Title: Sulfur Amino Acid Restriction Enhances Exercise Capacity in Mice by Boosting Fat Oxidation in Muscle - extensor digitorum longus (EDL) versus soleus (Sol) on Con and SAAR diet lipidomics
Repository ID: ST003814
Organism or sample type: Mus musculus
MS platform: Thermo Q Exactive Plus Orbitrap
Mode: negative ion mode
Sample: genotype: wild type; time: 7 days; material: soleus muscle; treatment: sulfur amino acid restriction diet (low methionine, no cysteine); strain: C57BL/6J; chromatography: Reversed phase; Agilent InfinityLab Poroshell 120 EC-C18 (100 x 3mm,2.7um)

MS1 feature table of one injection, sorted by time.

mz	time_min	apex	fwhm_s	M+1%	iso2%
254.585	10.89	1.5e5	11	-	-
639.521	10.89	1.4e5	39	-	-
369.337	10.89	1.4e5	24	-	-
388.285	10.92	1.1e6	7	-	-
697.461	10.92	8.9e5	11	30	-
685.396	10.92	7.9e5	14	46	-
732.294	10.92	7.1e5	31	-	-
811.677	10.92	6.5e5	10	27	-
254.843	10.92	6.1e5	10	-	-
485.312	10.92	4.9e5	7	-	-
432.114	10.92	4.6e5	11	-	-
928.513	10.92	4.5e5	12	28	-
893.680	10.92	3.8e5	10	-	-
440.119	10.92	3.8e5	11	-	-
961.567	10.92	3.6e5	6	-	-
279.163	10.92	3.6e5	7	-	-
435.115	10.92	3.2e5	12	-	-
525.249	10.92	3.1e5	132	-	-
361.237	10.92	3.1e5	6	-	-
637.542	10.92	3.0e5	17	-	-
215.093	10.92	2.7e5	8	-	-
255.886	10.92	2.2e5	10	-	-
708.249	10.92	1.5e5	12	-	-
490.148	10.92	1.4e5	11	-	-
649.542	10.92	1.4e5	24	-	-
519.442	10.92	1.3e5	15	-	-
449.400	10.92	1.3e5	24	-	-
451.416	10.94	9.6e5	13	36	-
433.113	10.94	7.4e5	11	-	-
440.155	10.94	6.2e5	11	-	-
431.112	10.94	5.3e5	11	-	-
255.625	10.94	4.8e5	12	-	-
223.886	10.94	4.5e5	11	-	-
351.221	10.94	4.4e5	11	-	-
537.452	10.94	3.7e5	11	-	-
409.311	10.94	3.7e5	10	-	-
710.265	10.94	3.2e5	11	-	-
673.469	10.94	2.9e5	10	-	-
315.254	10.94	1.7e5	12	-	-
491.447	10.94	1.4e5	10	-	-
751.575	10.96	3.5e5	17	-	-
339.290	10.96	2.4e5	10	-	-
779.466	10.96	2.1e5	10	-	-
931.530	10.96	2.0e5	12	-	-
223.850	10.96	1.6e5	11	-	-
981.549	10.99	4.2e5	8	68	-
313.192	10.99	3.3e5	14	-	-
573.489	10.99	3.3e5	10	-	-
735.313	10.99	3.1e5	17	-	-
850.581	10.99	2.2e5	35	-	-
834.587	10.99	2.1e5	11	-	-
993.593	10.99	1.6e5	18	-	-
374.306	10.99	1.6e5	6	-	-
379.283	11.01	2.7e5	13	-	-
565.484	11.01	2.2e5	28	-	-
875.585	11.01	2.1e5	18	-	-
778.594	11.01	1.9e5	8	-	-
962.571	11.01	1.9e5	17	-	-
733.298	11.01	1.9e5	52	-	-
667.552	11.01	1.6e5	18	-	-
859.588	11.03	1.1e6	10	69	-
880.571	11.03	8.3e5	11	63	-
839.619	11.03	4.4e5	65	-	-
553.484	11.03	4.4e5	15	-	-
539.468	11.03	3.4e5	17	43	-
790.633	11.03	1.9e5	60	58	-
841.628	11.03	1.8e5	63	-	-
250.146	11.03	1.8e5	15	-	-
837.512	11.03	1.4e5	14	-	-
897.478	11.06	2.5e5	10	46	-
813.598	11.06	2.4e5	13	-	-
435.384	11.08	5.9e5	11	40	-
551.338	11.08	3.3e5	13	38	-
878.556	11.08	3.0e5	21	63	-
459.327	11.08	1.8e5	10	-	-
457.369	11.10	6.3e5	10	33	-
898.576	11.10	3.6e5	27	-	-
541.501	11.10	3.5e5	7	31	-
485.231	11.10	3.4e5	11	-	-
791.451	11.10	2.7e5	10	44	35
567.499	11.10	2.4e5	13	-	-
832.571	11.10	2.3e5	11	52	-
309.280	11.10	1.9e5	63	-	-
743.487	11.10	1.5e5	11	-	-
626.272	11.13	8.3e5	10	33	-
449.255	11.13	6.6e5	10	29	-
537.489	11.13	4.0e5	10	46	-
493.346	11.13	4.0e5	10	30	29
467.447	11.13	3.9e5	13	36	-
872.566	11.13	3.5e5	11	47	-
924.597	11.13	3.0e5	17	58	-
827.428	11.13	2.7e5	10	44	68
327.291	11.13	2.6e5	10	-	-
830.556	11.13	2.3e5	14	-	-
579.500	11.13	2.2e5	24	42	-
854.448	11.13	2.0e5	8	-	-
791.488	11.13	1.8e5	10	-	-
600.485	11.13	1.6e5	14	-	-
520.364	11.13	1.6e5	6	-	-
737.284	11.13	1.4e5	14	-	-
